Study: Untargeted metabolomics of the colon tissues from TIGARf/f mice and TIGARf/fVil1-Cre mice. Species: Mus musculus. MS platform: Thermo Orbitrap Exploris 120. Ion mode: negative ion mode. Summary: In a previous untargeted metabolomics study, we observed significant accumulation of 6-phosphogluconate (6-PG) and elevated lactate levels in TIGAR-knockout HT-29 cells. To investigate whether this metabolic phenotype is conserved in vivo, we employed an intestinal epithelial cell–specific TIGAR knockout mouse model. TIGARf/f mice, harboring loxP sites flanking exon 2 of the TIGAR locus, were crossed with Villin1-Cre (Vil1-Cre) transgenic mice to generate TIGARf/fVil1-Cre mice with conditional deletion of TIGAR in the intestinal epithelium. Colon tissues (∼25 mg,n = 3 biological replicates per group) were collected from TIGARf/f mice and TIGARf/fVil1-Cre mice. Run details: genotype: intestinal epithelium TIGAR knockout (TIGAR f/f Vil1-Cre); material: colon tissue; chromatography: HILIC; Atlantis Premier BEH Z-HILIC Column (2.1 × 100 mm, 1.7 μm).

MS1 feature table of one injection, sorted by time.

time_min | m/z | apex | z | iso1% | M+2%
2.57 | 294.9934 | 4.3e5 | - | - | -
2.58 | 175.0877 | 5.6e5 | - | - | -
2.59 | 153.0017 | 1.6e6 | - | - | -
2.59 | 236.9799 | 1.4e6 | - | - | -
2.60 | 141.0170 | 2.3e6 | - | - | -
2.60 | 201.0255 | 3.6e6 | 1 | 16 | 16
2.60 | 112.0517 | 2.1e6 | - | - | -
2.60 | 326.9939 | 1.5e6 | 1 | 10 | 11
2.61 | 79.9573 | 3.1e6 | - | - | -
2.61 | 80.9652 | 1.5e6 | - | - | -
2.61 | 173.9842 | 4.3e5 | - | - | -
2.61 | 152.9993 | 7.6e5 | - | - | -
2.62 | 222.0983 | 3.4e6 | 1 | 9 | -
2.62 | 130.0875 | 2.9e6 | - | - | -
2.62 | 371.1489 | 4.2e5 | 1 | 18 | -
2.63 | 80.9652 | 1.2e6 | - | - | -
2.63 | 152.0084 | 4.1e5 | - | - | -
2.63 | 154.0065 | 1.6e6 | - | - | -
2.63 | 323.0353 | 4.9e5 | 1 | 13 | 11
2.64 | 152.0071 | 1.1e6 | - | - | -
2.64 | 151.0613 | 6.3e5 | - | - | -
2.64 | 141.0170 | 2.2e6 | - | - | -
2.65 | 230.0468 | 7.8e5 | 1 | 11 | -
2.65 | 364.0869 | 6.3e5 | - | - | -
2.65 | 150.0422 | 3.9e5 | - | - | -
2.65 | 218.1034 | 5.7e5 | - | - | -
2.65 | 119.0350 | 4.3e5 | - | - | -
2.65 | 114.0561 | 4.1e5 | - | - | -
2.65 | 149.0471 | 3.8e5 | - | - | -
2.66 | 160.0615 | 4.3e5 | - | - | -
2.66 | 236.9799 | 1.3e6 | 1 | 4 | -
2.66 | 220.0827 | 4.9e5 | - | - | -
2.66 | 382.1521 | 4.7e5 | - | - | -
2.66 | 229.1445 | 9.0e5 | 1 | 15 | -
2.66 | 319.0768 | 6.3e5 | 1 | 11 | 10
2.66 | 142.9986 | 5.5e5 | - | - | -
2.66 | 380.1365 | 5.4e5 | 1 | 16 | -
2.67 | 311.1155 | 4.9e5 | 1 | 15 | -
2.67 | 101.0244 | 4.8e5 | - | - | -
2.67 | 100.0404 | 4.1e5 | - | - | -
2.67 | 116.0354 | 3.6e5 | - | - | -
2.67 | 151.0613 | 1.6e6 | - | - | -
2.67 | 146.9660 | 1.3e6 | - | - | -
2.67 | 274.0569 | 5.2e5 | 1 | 15 | -
2.67 | 173.0091 | 4.8e5 | - | - | -
2.67 | 272.1252 | 4.7e5 | - | - | -
2.67 | 99.0088 | 4.3e5 | - | - | -
2.67 | 283.0782 | 3.7e5 | - | - | -
2.68 | 233.0214 | 8.3e5 | 1 | 9 | -
2.68 | 256.0594 | 7.1e5 | 1 | 16 | 43
2.68 | 115.0208 | 5.9e5 | - | - | -
2.68 | 171.0149 | 5.4e5 | - | - | -
2.68 | 88.0404 | 2.4e6 | - | - | -
2.68 | 260.0574 | 1.1e6 | 1 | 10 | -
2.68 | 188.0452 | 8.7e5 | - | - | -
2.68 | 71.0138 | 6.6e5 | - | - | -
2.69 | 318.1003 | 3.8e5 | - | - | -
2.69 | 112.0517 | 1.8e6 | - | - | -
2.69 | 248.0824 | 1.2e6 | 1 | 9 | 31
2.69 | 263.0944 | 1.1e6 | 1 | 10 | -
2.70 | 221.0123 | 2.6e6 | - | - | -
2.70 | 146.9660 | 2.0e6 | - | - | -
2.70 | 114.0243 | 4.9e5 | - | - | -
2.70 | 115.0207 | 2.3e6 | - | - | -
2.70 | 87.0088 | 2.4e6 | - | - | -
2.71 | 130.0874 | 1.9e6 | - | - | -
2.72 | 403.0704 | 4.0e5 | - | - | -
2.72 | 115.0207 | 3.1e6 | - | - | -
2.72 | 291.0572 | 1.9e6 | 1 | 13 | 16
2.72 | 114.0244 | 8.2e5 | - | - | -
2.73 | 293.0335 | 8.5e5 | - | - | -
2.73 | 203.0740 | 3.7e5 | - | - | -
2.74 | 200.0612 | 4.9e5 | - | - | -
2.74 | 203.0866 | 2.9e6 | - | - | -
2.74 | 103.0401 | 2.4e6 | - | - | -
2.74 | 172.0182 | 3.7e5 | - | - | -
2.75 | 261.0466 | 6.7e5 | - | - | -
2.75 | 277.0242 | 3.5e5 | - | - | -
2.75 | 189.0462 | 3.0e6 | - | - | -
2.75 | 330.1171 | 1.3e6 | - | - | -
2.75 | 114.0244 | 9.4e5 | - | - | -
2.75 | 146.0823 | 9.2e5 | - | - | -
2.75 | 331.0856 | 3.7e5 | - | - | -
2.75 | 303.0810 | 1.4e6 | - | - | -
2.75 | 80.9168 | 1.0e6 | - | - | -
2.75 | 201.0709 | 9.6e5 | - | - | -
2.75 | 78.9189 | 9.2e5 | - | - | -
2.75 | 316.1210 | 8.7e5 | - | - | -
2.76 | 130.0510 | 7.1e5 | - | - | -
2.76 | 307.0348 | 5.5e5 | - | - | -
2.76 | 103.0401 | 2.8e6 | - | - | -
2.76 | 203.0822 | 7.4e5 | - | - | -
2.76 | 437.2137 | 5.6e5 | - | - | -
2.76 | 188.0507 | 4.1e5 | - | - | -
2.77 | 313.0518 | 4.1e5 | - | - | -
2.77 | 201.0576 | 1.3e6 | - | - | -
2.78 | 222.0156 | 5.7e5 | - | - | -
2.78 | 222.0120 | 3.6e5 | - | - | -
2.78 | 217.0120 | 8.4e5 | - | - | -
2.79 | 195.0445 | 4.8e5 | - | - | -
